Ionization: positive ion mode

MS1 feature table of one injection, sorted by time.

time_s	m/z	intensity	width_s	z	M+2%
638	477.277	2.9e1	4	-	-
639	520.283	7.2e1	9	-	-
639	186.950	4.5e1	6	-	-
639	492.255	3.0e1	5	-	-
640	130.965	3.6e1	29	-	-
640	261.219	1.2e1	9	-	-
640	113.963	4.4e1	6	-	-
640	694.382	3.0e1	5	-	-
640	730.270	1.7e1	5	-	-
641	141.958	5.8e1	8	-	-
641	184.976	2.3e1	4	-	-
642	112.512	1.6e1	13	-	-
643	159.964	1.3e1	5	-	-
644	139.983	4.3e1	27	-	-
644	154.978	1.4e1	4	-	-
644	157.996	1.3e1	3	-	-
645	353.256	4.8e1	7	-	-
645	141.961	5.4e1	4	-	-
645	169.970	1.3e1	4	-	-
646	186.955	4.7e1	3	-	-
646	143.954	3.0e1	7	-	-
646	335.252	2.7e1	6	-	-
646	184.982	2.3e1	7	-	-
647	700.343	1.9e1	6	-	-
647	182.977	1.9e1	4	-	-
649	100.508	2.7e1	7	-	-
649	468.304	1.2e1	3	-	-
650	128.947	3.3e1	8	-	-
651	476.269	6.9e1	9	-	-
651	111.981	2.8e1	12	-	-
651	140.991	1.9e1	3	-	-
655	145.951	1.6e1	5	-	-
655	277.210	6.3e1	12	-	-
655	143.957	3.0e1	10	-	-
655	113.015	1.5e1	6	-	-
656	157.994	1.2e1	6	-	-
656	186.954	3.8e1	5	-	-
656	112.517	1.8e1	15	-	-
657	111.516	2.8e1	24	-	-
657	241.883	1.9e1	3	-	-
658	157.083	1.3e1	4	-	-
659	113.962	5.2e1	24	-	-
659	100.506	3.2e1	33	-	-
659	144.977	1.2e1	5	-	-
660	278.215	1.9e1	3	-	-
660	520.261	1.4e1	4	-	-
660	334.237	2.5e1	5	-	-
660	112.515	1.7e1	12	-	-
661	186.954	3.1e1	4	-	-
662	139.984	3.7e1	12	-	-
663	113.012	2.0e1	3	-	-
663	110.012	3.4e1	4	-	-
665	527.224	5.4e1	12	-	-
665	141.959	4.9e1	8	-	-
666	505.252	3.3e1	5	-	-
666	480.288	1.7e1	4	-	-
667	487.241	2.7e1	6	-	-
667	277.210	5.1e1	8	-	-
668	112.512	1.4e1	4	-	-
668	117.957	1.2e1	9	-	-
668	154.981	1.5e1	5	-	-
668	500.267	1.4e1	5	-	-
669	522.340	4.6e1	4	-	-
669	140.993	2.2e1	9	-	-
669	635.194	2.0e1	14	-	-
669	633.172	1.9e1	5	-	-
670	542.306	2.9e1	6	-	-
670	111.515	2.3e1	4	-	-
670	334.240	3.6e1	10	-	-
670	543.322	1.3e1	3	-	-
671	601.260	2.5e1	5	-	-
671	452.238	2.4e1	5	-	-
672	579.274	5.8e1	9	-	-
672	186.960	4.0e1	5	-	-
672	128.948	3.6e1	28	-	-
672	143.955	2.2e1	4	-	-
672	619.254	1.5e1	5	-	-
672	240.102	1.2e1	8	-	-
673	158.002	1.2e1	5	-	-
674	130.964	2.5e1	12	-	-
675	527.221	4.7e1	2	-	-
675	537.292	3.7e1	5	-	-
675	145.952	1.7e1	4	-	-
675	157.080	1.6e1	11	-	-
675	497.296	1.6e1	3	-	-
676	184.978	2.1e1	6	-	-
676	353.264	5.3e1	6	-	-
677	130.968	2.5e1	5	-	-
677	412.198	1.3e1	6	-	-
678	112.518	1.2e1	5	-	-
678	505.245	5.2e1	12	-	-
678	139.983	3.5e1	8	-	-
678	354.270	1.3e1	4	-	-
679	158.957	7.1e1	11	-	-
679	469.223	3.7e1	8	-	-
679	101.068	1.5e1	7	-	-
679	112.956	1.1e1	4	-	-
679	353.254	3.8e1	2	-	-
679	111.977	1.9e1	4	-	-
680	579.270	5.3e1	6	-	-
680	140.996	2.0e1	8	-	-
681	184.980	2.1e1	4	-	-
681	113.012	1.8e1	13	-	-
681	632.181	1.8e1	5	-	-
681	157.084	1.5e1	3	-	-
681	139.987	3.4e1	4	-	-
681	241.881	2.2e1	15	-	-
681	482.321	1.7e1	6	-	-
682	186.958	3.8e1	9	-	-
682	488.233	2.1e1	5	-	-
682	507.251	2.7e1	4	-	-
683	112.514	1.8e1	8	-	-
684	529.239	3.7e1	17	-	-
684	482.307	1.1e1	3	-	-
684	336.262	3.8e1	6	-	-
684	130.963	2.1e1	9	-	-
684	157.998	1.2e1	3	-	-
685	139.983	4.2e1	14	-	-
685	543.304	2.2e1	5	-	-
685	288.624	1.4e1	8	-	-
686	579.265	5.8e1	7	-	-
686	115.959	2.2e1	8	-	-
686	633.182	1.8e1	8	-	-
686	560.164	1.3e1	4	-	-
686	165.985	1.8e1	8	-	-
687	523.274	2.8e1	2	-	-
688	635.183	2.4e1	4	-	-
688	140.990	1.3e1	3	-	-
688	141.955	4.6e1	12	-	-
688	143.954	2.9e1	10	-	-
688	568.218	1.6e1	7	-	-
688	144.972	1.1e1	5	-	-
689	507.254	3.6e1	4	-	-
690	158.959	6.4e1	9	-	-
691	479.283	5.6e1	11	-	-
691	140.994	1.9e1	5	-	-
691	101.068	1.4e1	6	-	-
691	113.962	5.5e1	34	-	-
692	507.266	2.7e1	11	-	-
692	113.013	1.9e1	12	-	-
692	117.950	1.2e1	3	-	-
693	559.157	1.4e1	3	-	-
693	561.165	1.3e1	5	-	-
694	619.253	2.6e1	11	-	-
695	241.884	1.9e1	5	-	-
696	487.236	6.2e1	4	-	-
696	141.960	4.8e1	6	-	-
696	597.293	2.5e1	7	-	-
696	471.151	1.5e1	9	-	-
696	130.962	2.0e1	19	-	-
696	117.957	1.4e1	6	-	-
697	141.955	4.3e1	5	-	-
697	488.232	1.5e1	8	-	-
697	333.240	3.1e1	5	-	-
697	159.964	1.2e1	6	-	-
698	140.992	2.2e1	6	-	-
698	471.238	1.2e1	6	-	-
699	157.079	1.6e1	5	-	-
700	111.517	3.0e1	22	-	-
700	130.968	2.2e1	7	-	-
700	353.266	6.1e1	10	-	-
700	186.961	4.1e1	6	-	-
701	537.289	5.5e1	8	-	-
701	128.943	2.0e1	5	-	-
701	597.298	2.0e1	3	-	-
702	110.013	2.8e1	5	-	-
702	115.960	2.6e1	10	-	-
704	223.980	1.2e1	5	-	-
705	337.270	2.8e1	3	-	-
705	619.270	1.4e1	6	-	-
705	143.956	3.1e1	4	-	-
705	597.289	1.9e1	5	-	-
706	496.332	3.1e1	7	-	-
706	241.884	2.6e1	4	-	-
707	522.275	3.3e1	8	-	-
707	186.954	3.3e1	5	-	-
707	110.015	3.5e1	40	-	-
707	140.995	2.2e1	4	-	-
709	101.069	1.3e1	5	-	-
709	112.959	1.2e1	10	-	-
710	184.981	3.5e1	9	-	-
710	113.961	4.4e1	25	-	-
710	100.008	1.5e1	5	-	-
711	433.237	2.0e1	5	-	-
711	113.015	1.6e1	5	-	-
711	130.004	1.2e1	3	-	-
712	117.958	1.2e1	6	-	-
712	157.999	1.2e1	4	-	-
713	140.954	1.4e1	4	-	-
713	415.292	3.0e1	5	-	-
714	182.959	2.1e1	4	-	-
714	140.998	1.7e1	6	-	-
714	142.987	1.2e1	7	-	-
715	528.400	4.6e1	19	-	-
715	572.419	2.2e1	4	-	-
715	577.369	2.1e1	5	-	-
715	467.351	2.4e1	4	-	-
716	269.204	2.6e1	7	-	-
716	440.352	7.5e1	4	1	-
716	128.949	3.1e1	10	-	-
